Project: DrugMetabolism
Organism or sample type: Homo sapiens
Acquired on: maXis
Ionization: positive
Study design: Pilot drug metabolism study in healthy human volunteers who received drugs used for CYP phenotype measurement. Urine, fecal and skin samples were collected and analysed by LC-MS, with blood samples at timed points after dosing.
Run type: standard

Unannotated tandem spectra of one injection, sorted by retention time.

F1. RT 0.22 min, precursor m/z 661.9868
90.976[0.102]; 226.947[0.265]; 392.863[0.087]; 430.882[0.102]; 430.912[0.087]; 434.898[0.096]; 472.895[0.096]; 556.923[0.099]; 622.029[0.548]; 659.986[1.000]

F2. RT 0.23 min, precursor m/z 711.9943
90.975[0.439]; 108.988[0.138]; 226.921[0.100]; 226.951[0.385]; 247.859[0.103]; 362.932[0.116]; 408.888[0.103]; 644.004[1.000]; 645.012[0.219]; 688.709[0.100]

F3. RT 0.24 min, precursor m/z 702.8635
158.967[0.044]; 226.949[0.139]; 362.931[0.062]; 430.915[0.080]; 644.011[1.000]; 645.012[0.104]

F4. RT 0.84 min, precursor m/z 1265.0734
643.941[0.109]; 644.012[1.000]; 645.011[0.339]; 892.272[0.043]

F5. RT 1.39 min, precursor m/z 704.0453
644.011[1.000]; 645.011[0.165]; 646.021[0.051]

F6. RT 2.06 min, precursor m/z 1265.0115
90.975[0.101]; 392.127[0.120]; 644.011[1.000]; 644.162[0.082]; 644.360[0.122]; 644.909[0.098]; 645.018[0.399]; 820.116[0.082]; 824.478[0.079]; 843.234[0.090]

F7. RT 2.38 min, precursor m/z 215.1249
94.126[0.077]; 145.997[0.061]; 167.955[0.093]; 215.126[1.000]

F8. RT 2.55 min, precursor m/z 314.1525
142.976[0.066]; 149.059[0.078]; 152.070[0.085]; 185.018[0.066]; 194.994[0.095]; 215.107[0.073]; 252.975[0.063]; 270.995[0.102]; 284.101[0.134]; 314.150[1.000]

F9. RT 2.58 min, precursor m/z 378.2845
80.944[0.070]; 118.086[1.000]; 118.112[0.112]; 168.942[0.083]; 185.938[0.080]; 200.877[0.102]; 261.200[0.327]; 337.037[0.075]; 359.234[0.105]; 378.285[0.085]

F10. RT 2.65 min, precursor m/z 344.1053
144.963[0.025]; 180.033[0.022]; 223.871[0.026]; 240.983[0.038]; 297.105[0.025]; 299.018[0.032]; 312.127[0.032]; 328.076[0.035]; 329.085[0.025]; 344.109[1.000]

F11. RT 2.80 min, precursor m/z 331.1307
150.093[0.029]; 152.090[0.027]; 182.065[0.032]; 272.146[0.068]; 283.124[0.034]; 297.143[0.015]; 298.151[0.043]; 316.109[0.023]; 329.120[0.028]; 331.132[1.000]

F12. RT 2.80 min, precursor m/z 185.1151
77.003[0.035]; 127.096[0.036]; 144.993[0.035]; 151.083[0.030]; 160.966[0.022]; 161.079[0.045]; 162.105[0.035]; 163.009[0.026]; 163.114[0.058]; 185.115[1.000]

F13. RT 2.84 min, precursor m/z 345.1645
136.074[0.047]; 180.050[0.042]; 191.048[0.025]; 198.058[0.152]; 255.091[0.045]; 283.102[0.053]; 313.132[0.029]; 330.139[0.043]; 343.151[0.042]; 345.165[1.000]

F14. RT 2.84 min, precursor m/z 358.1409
121.063[0.331]; 152.091[0.266]; 165.102[0.355]; 208.961[0.282]; 271.160[0.290]; 282.156[0.436]; 283.129[0.395]; 284.139[0.298]; 285.139[0.863]; 300.168[1.000]

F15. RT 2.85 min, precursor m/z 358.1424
152.089[0.077]; 234.937[0.045]; 257.161[0.053]; 284.139[0.244]; 285.144[0.273]; 299.160[0.150]; 300.109[0.051]; 300.164[0.305]; 302.220[0.056]; 358.142[1.000]

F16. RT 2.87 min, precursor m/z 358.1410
121.089[0.060]; 165.094[0.046]; 255.125[0.037]; 285.146[0.217]; 286.145[0.047]; 298.148[0.036]; 299.160[0.127]; 300.165[0.418]; 301.167[0.088]; 358.143[1.000]

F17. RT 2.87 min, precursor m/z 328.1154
135.066[0.070]; 139.078[0.064]; 150.091[0.111]; 243.108[0.060]; 258.133[0.083]; 283.125[0.111]; 285.143[0.068]; 295.128[0.109]; 298.154[0.100]; 328.112[1.000]

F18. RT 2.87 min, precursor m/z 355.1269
149.071[0.313]; 152.086[0.249]; 226.960[0.167]; 269.142[0.172]; 285.141[0.464]; 297.146[0.206]; 299.159[0.172]; 300.166[1.000]; 331.130[0.167]; 355.130[0.266]

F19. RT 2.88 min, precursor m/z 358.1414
151.079[0.029]; 152.088[0.046]; 242.125[0.026]; 285.144[0.207]; 286.137[0.031]; 299.159[0.160]; 300.166[0.205]; 301.177[0.036]; 356.116[0.031]; 358.142[1.000]

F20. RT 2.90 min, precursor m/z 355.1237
152.085[0.730]; 252.110[0.299]; 256.133[0.219]; 270.152[0.219]; 282.126[0.686]; 284.128[0.328]; 285.143[0.686]; 299.160[0.343]; 300.163[1.000]; 350.170[0.277]

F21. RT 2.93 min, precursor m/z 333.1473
150.091[0.137]; 151.099[0.092]; 152.091[0.090]; 182.065[0.257]; 183.067[0.076]; 184.062[0.076]; 299.163[0.041]; 300.165[0.119]; 331.133[0.260]; 333.147[1.000]

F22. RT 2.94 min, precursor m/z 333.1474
150.088[0.079]; 151.096[0.090]; 152.091[0.124]; 182.064[0.265]; 232.932[0.075]; 300.164[0.160]; 315.095[0.086]; 331.133[0.358]; 331.209[0.220]; 333.148[1.000]

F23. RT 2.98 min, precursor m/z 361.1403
151.080[0.046]; 256.111[0.051]; 286.157[0.053]; 299.123[0.447]; 300.131[0.060]; 313.139[0.105]; 314.089[0.064]; 329.114[0.185]; 331.116[0.050]; 361.141[1.000]

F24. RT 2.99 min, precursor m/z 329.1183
188.917[0.521]; 198.935[0.565]; 203.098[0.507]; 257.128[0.768]; 261.038[0.623]; 271.176[0.609]; 295.131[0.942]; 309.165[0.536]; 314.089[1.000]; 316.106[0.580]

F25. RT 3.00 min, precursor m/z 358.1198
196.850[0.128]; 210.854[0.109]; 236.915[0.160]; 241.121[0.109]; 283.088[0.148]; 285.143[0.226]; 294.991[0.152]; 299.122[1.000]; 326.098[0.323]; 329.114[0.323]

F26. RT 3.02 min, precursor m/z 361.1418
219.071[0.064]; 242.914[0.059]; 286.156[0.090]; 299.120[0.520]; 300.122[0.064]; 313.137[0.074]; 314.092[0.107]; 314.146[0.129]; 329.122[0.132]; 361.142[1.000]

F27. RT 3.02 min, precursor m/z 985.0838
334.052[0.131]; 362.216[0.057]; 363.906[0.066]; 364.062[1.000]; 365.067[0.156]; 366.059[0.337]; 367.055[0.111]; 581.225[0.046]; 644.003[0.356]; 644.987[0.056]

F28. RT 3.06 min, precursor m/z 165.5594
84.957[1.000]; 104.026[0.528]; 125.058[0.371]; 139.013[0.443]; 140.009[0.429]; 143.021[0.671]; 156.049[0.471]

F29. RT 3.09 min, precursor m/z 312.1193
134.089[0.043]; 152.943[0.036]; 195.105[0.041]; 235.103[0.034]; 236.118[0.033]; 271.093[0.069]; 276.146[0.037]; 277.154[0.037]; 297.095[0.034]; 312.119[1.000]

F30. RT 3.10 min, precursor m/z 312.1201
152.030[0.030]; 195.095[0.028]; 258.092[0.029]; 262.853[0.036]; 270.086[0.034]; 277.161[0.042]; 281.071[0.034]; 283.087[0.041]; 310.100[0.047]; 312.121[1.000]

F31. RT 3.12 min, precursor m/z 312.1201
198.936[0.043]; 201.121[0.047]; 209.115[0.041]; 226.004[0.053]; 230.075[0.070]; 277.150[0.059]; 278.154[0.056]; 295.097[0.050]; 296.253[0.044]; 312.122[1.000]

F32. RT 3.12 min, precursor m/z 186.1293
89.039[0.067]; 125.985[0.142]; 127.092[0.292]; 144.991[0.065]; 145.103[0.092]; 145.995[0.077]; 162.981[0.062]; 163.116[1.000]; 164.119[0.133]; 186.131[0.292]

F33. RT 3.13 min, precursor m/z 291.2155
139.001[0.044]; 152.998[0.074]; 171.088[0.054]; 177.031[0.047]; 215.139[0.062]; 232.146[0.049]; 233.078[0.047]; 242.983[0.049]; 274.208[0.095]; 291.218[1.000]

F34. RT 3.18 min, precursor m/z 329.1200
130.056[0.145]; 150.086[0.163]; 228.117[0.163]; 270.857[0.145]; 295.142[0.688]; 299.076[0.204]; 307.217[0.186]; 313.069[0.154]; 327.105[0.199]; 329.116[1.000]

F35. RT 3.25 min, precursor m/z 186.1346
75.024[0.064]; 103.056[0.081]; 127.091[0.119]; 139.012[0.062]; 145.104[0.376]; 159.971[0.056]; 163.114[1.000]; 164.116[0.173]; 181.125[0.143]; 182.128[0.067]

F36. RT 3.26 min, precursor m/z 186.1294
79.019[0.062]; 114.090[0.093]; 127.093[0.268]; 128.096[0.197]; 144.989[0.091]; 145.051[0.067]; 145.103[0.283]; 163.116[1.000]; 181.126[0.170]; 186.131[0.168]

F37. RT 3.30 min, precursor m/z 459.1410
175.034[0.064]; 262.020[0.121]; 282.996[0.072]; 285.142[0.064]; 300.170[0.072]; 340.858[0.083]; 382.172[0.217]; 392.878[0.075]; 431.164[0.064]; 459.140[1.000]

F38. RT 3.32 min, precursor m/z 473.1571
285.143[0.059]; 300.160[0.094]; 306.082[0.071]; 328.166[0.054]; 354.802[0.050]; 381.164[0.111]; 444.157[0.051]; 457.144[0.051]; 470.141[0.077]; 473.160[1.000]

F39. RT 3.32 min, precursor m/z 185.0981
99.061[0.147]; 107.048[0.075]; 116.996[0.085]; 121.056[0.075]; 127.098[0.143]; 145.108[0.171]; 163.112[1.000]; 164.855[0.085]; 179.980[0.123]; 181.126[0.362]

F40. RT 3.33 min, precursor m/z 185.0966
75.027[0.097]; 98.987[0.127]; 127.092[0.556]; 143.089[0.077]; 143.995[0.110]; 145.105[0.272]; 149.134[0.087]; 163.116[1.000]; 164.122[0.102]; 181.123[0.297]

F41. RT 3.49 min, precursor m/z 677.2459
133.084[0.058]; 182.067[0.060]; 232.132[0.062]; 300.166[0.245]; 328.107[0.078]; 331.130[1.000]; 332.131[0.155]; 364.113[0.072]; 553.753[0.060]; 677.240[0.115]

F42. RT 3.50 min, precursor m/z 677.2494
182.065[0.115]; 285.139[0.142]; 300.164[0.208]; 301.171[0.131]; 330.137[0.094]; 331.132[1.000]; 332.133[0.227]; 333.137[0.103]; 364.112[0.155]; 677.240[0.212]

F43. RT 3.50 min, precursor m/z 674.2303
83.021[0.129]; 182.063[0.270]; 285.144[0.144]; 297.151[0.281]; 299.170[0.120]; 300.169[0.749]; 328.109[0.165]; 331.130[1.000]; 332.137[0.416]; 618.986[0.126]

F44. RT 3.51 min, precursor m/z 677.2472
168.109[0.093]; 218.921[0.097]; 300.165[0.414]; 310.852[0.102]; 328.109[0.135]; 330.126[0.124]; 331.127[1.000]; 332.146[0.130]; 364.114[0.102]; 677.257[0.232]

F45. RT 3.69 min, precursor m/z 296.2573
177.089[0.058]; 212.904[0.071]; 236.992[0.054]; 296.260[1.000]

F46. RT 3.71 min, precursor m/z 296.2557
149.134[0.066]; 174.848[0.083]; 252.968[0.081]; 289.939[0.066]; 293.259[0.088]; 296.256[1.000]

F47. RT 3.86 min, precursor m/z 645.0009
352.918[0.762]; 400.890[0.810]; 406.794[0.667]; 474.993[1.000]; 486.742[0.619]; 487.033[0.786]; 526.759[0.715]; 542.867[0.857]; 601.968[0.643]; 602.658[0.691]

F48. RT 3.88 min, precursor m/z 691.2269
218.865[0.113]; 299.123[1.000]; 300.124[0.313]; 314.149[0.292]; 315.144[0.149]; 374.996[0.102]; 446.967[0.122]; 468.875[0.096]; 618.728[0.099]; 683.330[0.110]

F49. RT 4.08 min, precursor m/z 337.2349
208.133[0.042]; 220.846[0.084]; 249.120[0.074]; 308.889[0.047]; 337.238[1.000]

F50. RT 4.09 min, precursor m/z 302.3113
190.849[0.909]; 246.880[0.818]; 248.795[0.545]; 282.273[1.000]; 283.228[0.970]; 284.307[0.545]

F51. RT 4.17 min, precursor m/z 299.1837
212.982[0.063]; 218.210[0.030]; 259.126[0.055]; 282.269[0.032]; 299.184[1.000]

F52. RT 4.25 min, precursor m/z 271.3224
80.948[0.134]; 82.944[0.057]; 157.135[0.044]; 187.225[0.093]; 210.976[0.062]; 236.986[0.067]; 271.320[1.000]

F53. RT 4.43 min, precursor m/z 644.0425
245.202[0.688]; 304.895[0.667]; 415.214[0.604]; 446.829[1.000]; 516.674[0.667]; 524.340[0.625]; 549.702[0.729]; 559.701[0.854]; 600.989[0.771]; 641.317[0.625]

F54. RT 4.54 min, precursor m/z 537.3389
128.943[0.117]; 244.803[0.111]; 300.140[0.117]; 363.255[0.124]; 409.179[0.107]; 470.978[0.088]; 497.490[0.192]; 534.321[0.098]; 534.377[0.088]; 537.336[1.000]

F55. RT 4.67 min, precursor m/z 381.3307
115.959[0.112]; 228.867[0.050]; 319.799[0.066]; 338.275[0.072]; 363.344[0.075]; 365.323[0.053]; 366.296[0.106]; 381.329[1.000]

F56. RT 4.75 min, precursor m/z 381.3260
111.035[0.600]; 196.991[0.943]; 225.944[0.800]; 230.946[0.600]; 251.145[0.914]; 273.140[0.829]; 342.866[0.658]; 347.285[0.772]; 365.261[1.000]; 379.328[0.600]

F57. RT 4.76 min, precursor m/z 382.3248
320.889[0.248]; 323.254[0.286]; 324.324[0.286]; 350.987[0.256]; 360.023[0.406]; 363.314[0.271]; 365.300[0.331]; 378.000[0.248]; 380.209[0.226]; 382.328[1.000]

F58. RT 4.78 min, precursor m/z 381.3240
80.947[0.823]; 113.075[0.765]; 145.047[0.726]; 152.944[0.706]; 158.957[0.726]; 222.750[0.706]; 291.204[0.628]; 338.227[0.588]; 359.349[0.823]; 363.325[1.000]

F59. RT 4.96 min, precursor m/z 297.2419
123.040[0.091]; 153.136[0.155]; 250.871[0.054]; 259.018[0.121]; 297.242[1.000]

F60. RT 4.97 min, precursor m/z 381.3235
80.947[0.284]; 264.935[0.184]; 291.189[0.213]; 297.252[0.149]; 358.873[0.113]; 361.283[0.192]; 363.327[1.000]; 365.307[0.362]

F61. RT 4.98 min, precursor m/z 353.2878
95.015[0.108]; 136.087[0.090]; 192.943[0.090]; 195.206[0.106]; 211.244[0.098]; 216.921[0.098]; 313.294[0.178]; 331.302[1.000]; 333.324[0.093]; 353.283[0.387]

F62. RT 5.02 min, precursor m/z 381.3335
97.003[0.046]; 145.043[0.037]; 192.924[0.039]; 259.173[0.052]; 297.888[0.060]; 333.264[0.037]; 363.315[0.034]; 378.866[0.035]; 378.997[0.032]; 381.328[1.000]

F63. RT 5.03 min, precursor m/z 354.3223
77.003[0.091]; 83.021[0.088]; 85.096[0.130]; 99.061[0.124]; 295.183[0.096]; 313.292[0.093]; 314.297[0.127]; 331.305[1.000]; 332.309[0.523]; 354.325[0.171]

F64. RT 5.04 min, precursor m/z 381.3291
80.947[0.047]; 163.003[0.050]; 208.862[0.047]; 274.187[0.039]; 283.095[0.035]; 320.234[0.038]; 321.240[0.053]; 332.945[0.041]; 350.222[0.057]; 381.329[1.000]

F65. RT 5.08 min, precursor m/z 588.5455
153.126[0.688]; 184.885[0.625]; 242.863[0.563]; 247.937[0.453]; 257.157[0.359]; 263.166[1.000]; 311.260[0.391]; 474.214[0.469]; 520.947[0.531]; 586.004[0.594]

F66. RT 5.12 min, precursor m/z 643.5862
235.151[0.527]; 302.895[0.346]; 391.311[1.000]; 392.316[0.982]; 408.355[0.654]; 425.089[0.473]; 435.129[0.636]; 450.947[0.454]; 573.273[0.382]; 591.059[0.673]

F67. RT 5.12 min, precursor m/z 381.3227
123.039[0.059]; 225.152[0.107]; 302.127[0.090]; 309.142[0.057]; 340.896[0.075]; 348.286[0.075]; 358.882[0.072]; 364.343[0.057]; 379.000[0.086]; 381.327[1.000]

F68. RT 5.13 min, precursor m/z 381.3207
80.948[0.308]; 174.880[0.319]; 198.929[0.396]; 199.082[0.396]; 360.846[0.264]; 364.322[0.429]; 365.291[0.451]; 368.015[0.396]; 378.323[0.462]; 379.340[1.000]

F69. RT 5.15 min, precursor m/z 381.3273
80.944[0.099]; 282.962[0.040]; 322.872[0.064]; 353.020[0.051]; 361.305[0.061]; 363.313[0.050]; 364.317[0.044]; 379.262[0.042]; 379.341[0.112]; 381.330[1.000]

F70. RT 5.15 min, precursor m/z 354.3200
77.005[0.144]; 99.060[0.263]; 104.060[0.120]; 129.072[0.168]; 139.152[0.132]; 157.141[0.132]; 313.303[0.144]; 331.305[1.000]; 332.307[0.272]; 338.335[0.165]

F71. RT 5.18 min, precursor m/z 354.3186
95.017[0.110]; 113.076[0.121]; 117.070[0.101]; 129.072[0.173]; 295.274[0.110]; 313.289[0.245]; 331.305[1.000]; 332.312[0.118]; 338.346[0.169]; 349.317[0.106]

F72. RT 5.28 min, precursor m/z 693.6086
139.052[0.062]; 253.025[0.072]; 311.300[0.068]; 352.306[0.064]; 475.010[0.074]; 504.121[0.047]; 672.426[0.049]; 677.619[0.074]; 691.618[0.057]; 693.612[1.000]

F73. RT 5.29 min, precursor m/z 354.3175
77.003[0.122]; 99.060[0.060]; 125.132[0.073]; 157.113[0.059]; 230.150[0.053]; 295.291[0.077]; 313.292[0.277]; 331.304[1.000]; 332.311[0.181]; 354.319[0.408]

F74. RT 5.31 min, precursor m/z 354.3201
77.005[0.205]; 95.016[0.139]; 113.084[0.141]; 129.071[0.101]; 131.086[0.149]; 313.295[0.370]; 331.303[1.000]; 332.304[0.225]; 349.310[0.149]; 354.318[0.567]

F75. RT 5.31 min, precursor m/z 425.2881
82.943[0.086]; 249.868[0.058]; 249.955[0.091]; 307.158[0.094]; 339.177[0.058]; 350.170[0.077]; 357.157[0.082]; 407.328[0.072]; 421.877[0.062]; 425.288[1.000]

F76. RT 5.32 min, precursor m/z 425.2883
115.112[0.109]; 140.913[0.166]; 151.997[0.098]; 200.861[0.112]; 230.165[0.118]; 233.862[0.095]; 253.102[0.092]; 285.818[0.095]; 301.015[0.107]; 425.290[1.000]

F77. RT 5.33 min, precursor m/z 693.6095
189.051[0.103]; 199.915[0.119]; 304.795[0.132]; 335.184[0.116]; 471.373[0.097]; 520.194[0.094]; 580.017[0.119]; 675.607[0.235]; 691.453[0.100]; 693.611[1.000]

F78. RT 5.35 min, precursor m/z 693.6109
140.068[0.083]; 211.066[0.086]; 320.857[0.093]; 423.888[0.102]; 524.934[0.081]; 636.493[0.095]; 675.598[0.162]; 676.600[0.099]; 691.344[0.099]; 693.612[1.000]

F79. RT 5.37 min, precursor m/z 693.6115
82.943[0.072]; 238.972[0.062]; 254.819[0.068]; 432.966[0.068]; 499.693[0.062]; 622.041[0.062]; 675.603[0.124]; 676.585[0.064]; 677.580[0.080]; 693.612[1.000]

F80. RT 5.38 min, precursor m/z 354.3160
77.004[0.112]; 85.098[0.076]; 101.042[0.077]; 127.090[0.061]; 313.291[0.384]; 331.303[1.000]; 332.307[0.363]; 333.303[0.100]; 349.319[0.133]; 354.320[0.274]

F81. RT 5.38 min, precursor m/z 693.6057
246.989[0.087]; 331.303[0.123]; 332.286[0.100]; 361.149[0.087]; 438.204[0.107]; 440.316[0.100]; 673.591[0.120]; 675.608[0.188]; 690.724[0.100]; 693.607[1.000]

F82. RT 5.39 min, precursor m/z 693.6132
183.065[0.074]; 198.857[0.103]; 353.262[0.067]; 396.891[0.065]; 415.217[0.061]; 444.816[0.067]; 524.915[0.082]; 675.593[0.238]; 691.287[0.059]; 693.617[1.000]

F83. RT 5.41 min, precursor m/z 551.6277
167.086[0.292]; 220.872[0.175]; 268.776[0.226]; 317.081[0.190]; 391.189[0.204]; 434.110[0.219]; 447.117[0.241]; 537.459[0.182]; 549.360[0.234]; 551.633[1.000]

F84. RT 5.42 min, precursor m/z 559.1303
223.056[0.057]; 272.976[0.057]; 325.827[0.053]; 357.065[0.064]; 400.332[0.059]; 404.788[0.053]; 519.257[0.062]; 520.278[0.057]; 557.346[0.079]; 559.131[1.000]

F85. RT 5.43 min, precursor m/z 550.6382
207.039[0.109]; 223.064[0.417]; 281.049[0.103]; 299.065[0.187]; 355.071[0.230]; 371.103[0.201]; 372.722[0.098]; 467.722[0.115]; 488.796[0.115]; 550.633[1.000]

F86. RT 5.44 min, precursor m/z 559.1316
267.000[0.021]; 287.000[0.012]; 356.070[0.012]; 358.071[0.013]; 361.023[0.013]; 371.108[0.012]; 446.171[0.016]; 520.250[0.012]; 540.905[0.016]; 559.131[1.000]

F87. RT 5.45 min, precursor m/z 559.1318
157.996[0.024]; 287.909[0.019]; 301.213[0.046]; 355.068[0.019]; 372.102[0.033]; 374.101[0.020]; 519.269[0.017]; 544.402[0.020]; 557.447[0.017]; 559.132[1.000]

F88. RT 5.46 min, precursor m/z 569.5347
282.283[0.140]; 283.289[0.089]; 295.275[0.092]; 313.285[0.094]; 327.347[0.099]; 510.869[0.089]; 551.525[0.179]; 566.575[0.204]; 567.581[0.143]; 569.536[1.000]

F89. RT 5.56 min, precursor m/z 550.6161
132.988[0.654]; 220.953[0.577]; 247.168[0.615]; 270.002[0.615]; 371.096[0.654]; 381.295[1.000]; 384.677[0.596]; 416.452[0.596]; 499.609[0.673]; 548.593[0.692]

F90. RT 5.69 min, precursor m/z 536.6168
198.026[0.060]; 282.278[0.077]; 282.307[0.061]; 344.767[0.066]; 382.927[0.063]; 394.274[0.070]; 411.717[0.058]; 475.277[0.060]; 533.429[0.058]; 536.611[1.000]

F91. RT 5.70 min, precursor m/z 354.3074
75.023[0.150]; 77.004[0.140]; 95.015[0.130]; 107.054[0.175]; 113.079[0.132]; 131.088[0.199]; 135.083[0.160]; 313.298[0.314]; 331.305[1.000]; 332.304[0.693]

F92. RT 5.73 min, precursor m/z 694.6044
197.054[0.313]; 300.808[0.275]; 309.873[0.321]; 494.250[0.298]; 606.860[0.336]; 675.598[1.000]; 676.611[0.863]; 677.550[0.405]; 677.602[0.321]; 691.500[0.275]

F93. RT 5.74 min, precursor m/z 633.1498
223.062[0.051]; 224.060[0.029]; 299.070[0.024]; 300.060[0.030]; 356.057[0.029]; 357.060[0.062]; 372.100[0.032]; 373.099[0.067]; 374.100[0.037]; 633.151[1.000]

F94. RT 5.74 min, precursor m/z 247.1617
80.945[0.147]; 124.087[1.000]; 165.116[0.103]

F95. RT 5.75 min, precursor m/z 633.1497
225.063[0.015]; 267.995[0.015]; 281.053[0.014]; 301.059[0.015]; 357.067[0.035]; 371.106[0.027]; 372.102[0.025]; 373.099[0.067]; 447.115[0.015]; 633.151[1.000]

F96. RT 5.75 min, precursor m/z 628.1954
223.065[0.502]; 224.067[0.162]; 285.011[0.190]; 297.082[0.266]; 299.063[0.164]; 355.069[1.000]; 356.070[0.333]; 371.103[0.922]; 373.099[0.248]; 445.121[0.179]

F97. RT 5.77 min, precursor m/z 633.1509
223.064[0.038]; 224.069[0.032]; 225.041[0.024]; 281.059[0.033]; 301.057[0.028]; 373.104[0.032]; 375.092[0.029]; 447.121[0.033]; 616.591[0.021]; 633.151[1.000]

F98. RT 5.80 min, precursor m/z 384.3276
95.017[0.098]; 223.075[0.136]; 322.320[0.103]; 324.296[0.120]; 336.053[0.092]; 338.344[0.095]; 339.337[0.098]; 377.238[0.095]; 382.326[0.204]; 384.326[1.000]

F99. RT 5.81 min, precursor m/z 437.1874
137.133[0.106]; 156.998[0.097]; 191.129[0.089]; 258.029[0.103]; 270.955[0.109]; 275.191[0.097]; 395.164[0.083]; 431.989[0.097]; 434.362[0.080]; 437.193[1.000]

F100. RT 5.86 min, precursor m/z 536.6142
169.055[0.081]; 279.151[0.085]; 280.802[0.075]; 282.279[0.132]; 299.301[0.095]; 351.269[0.103]; 403.287[0.075]; 489.781[0.073]; 508.017[0.083]; 536.614[1.000]

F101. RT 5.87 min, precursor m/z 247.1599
123.021[0.053]; 124.086[1.000]; 125.091[0.064]; 148.086[0.044]; 149.095[0.042]

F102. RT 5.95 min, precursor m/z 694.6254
190.904[0.537]; 318.994[0.376]; 360.329[0.516]; 439.318[0.387]; 506.971[0.387]; 554.041[0.376]; 614.014[0.365]; 634.975[0.365]; 675.611[1.000]; 676.625[0.882]

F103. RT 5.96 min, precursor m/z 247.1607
88.093[0.049]; 124.059[0.111]; 124.086[1.000]; 125.088[0.130]; 165.113[0.092]; 205.932[0.053]

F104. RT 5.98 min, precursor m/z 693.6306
115.079[0.303]; 252.071[0.404]; 303.155[0.556]; 394.138[0.404]; 414.692[0.384]; 417.846[0.404]; 471.335[0.313]; 633.556[0.313]; 673.989[0.444]; 675.603[1.000]

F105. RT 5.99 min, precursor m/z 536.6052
138.904[0.210]; 253.263[0.185]; 254.829[0.185]; 281.297[0.445]; 282.281[1.000]; 299.303[0.290]; 363.774[0.185]; 387.960[0.190]; 533.043[0.210]; 534.595[0.195]

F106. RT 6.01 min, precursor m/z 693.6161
163.945[0.038]; 439.313[0.044]; 675.604[0.052]; 675.655[0.051]; 676.608[0.065]; 677.604[0.042]; 678.607[0.049]; 690.514[0.067]; 691.535[0.045]; 693.615[1.000]

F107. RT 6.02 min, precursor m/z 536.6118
184.891[0.085]; 281.297[0.206]; 282.281[0.861]; 283.282[0.119]; 299.307[0.364]; 300.310[0.093]; 318.794[0.069]; 381.791[0.071]; 420.753[0.076]; 536.611[1.000]

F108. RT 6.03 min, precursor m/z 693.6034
439.307[0.046]; 451.315[0.046]; 464.289[0.046]; 625.022[0.044]; 675.605[0.163]; 675.663[0.040]; 676.606[0.087]; 677.616[0.046]; 691.451[0.056]; 693.613[1.000]

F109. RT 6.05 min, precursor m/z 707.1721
147.072[0.062]; 256.053[0.054]; 256.816[0.062]; 266.825[0.049]; 356.065[0.086]; 431.105[0.081]; 461.365[0.052]; 475.785[0.051]; 644.007[0.086]; 707.167[1.000]

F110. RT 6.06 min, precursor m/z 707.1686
267.014[0.012]; 299.065[0.013]; 355.075[0.019]; 356.074[0.011]; 357.067[0.022]; 358.779[0.011]; 371.099[0.019]; 373.101[0.013]; 431.092[0.019]; 707.170[1.000]

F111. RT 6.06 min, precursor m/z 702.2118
223.066[0.450]; 281.051[0.364]; 341.016[0.364]; 355.070[0.805]; 371.104[1.000]; 372.100[0.262]; 373.110[0.244]; 429.088[0.302]; 431.086[0.206]; 445.116[0.428]

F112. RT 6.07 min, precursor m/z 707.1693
355.069[0.015]; 356.073[0.017]; 357.066[0.013]; 359.034[0.011]; 361.026[0.012]; 371.105[0.022]; 372.100[0.013]; 373.106[0.029]; 431.092[0.016]; 707.167[1.000]

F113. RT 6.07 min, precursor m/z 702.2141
223.063[0.388]; 299.069[0.397]; 355.069[0.614]; 356.072[0.275]; 371.101[1.000]; 372.101[0.435]; 373.098[0.263]; 429.090[0.675]; 445.118[0.620]; 446.121[0.233]

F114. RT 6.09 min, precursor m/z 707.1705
224.065[0.013]; 300.084[0.013]; 357.059[0.021]; 357.315[0.015]; 371.111[0.015]; 374.098[0.022]; 431.084[0.013]; 457.817[0.013]; 646.090[0.015]; 707.169[1.000]

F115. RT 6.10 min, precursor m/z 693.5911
143.108[0.337]; 169.012[0.213]; 439.325[0.231]; 441.232[0.207]; 465.022[0.207]; 560.516[0.379]; 675.604[1.000]; 676.610[0.621]; 677.589[0.473]; 679.574[0.219]

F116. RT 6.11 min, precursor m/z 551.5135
245.947[0.467]; 272.966[0.252]; 282.282[0.295]; 296.261[0.576]; 299.315[0.266]; 366.894[0.281]; 375.856[0.230]; 450.211[0.230]; 512.247[0.252]; 551.511[1.000]

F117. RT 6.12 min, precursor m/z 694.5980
119.957[0.531]; 223.012[0.641]; 255.999[0.578]; 284.911[0.641]; 439.181[0.797]; 560.514[0.547]; 675.610[1.000]; 691.455[0.531]; 692.498[0.610]; 692.605[0.516]

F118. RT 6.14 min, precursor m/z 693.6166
153.064[0.054]; 363.940[0.054]; 439.316[0.071]; 493.339[0.057]; 526.975[0.054]; 543.144[0.061]; 675.597[0.086]; 676.604[0.149]; 677.593[0.124]; 693.614[1.000]
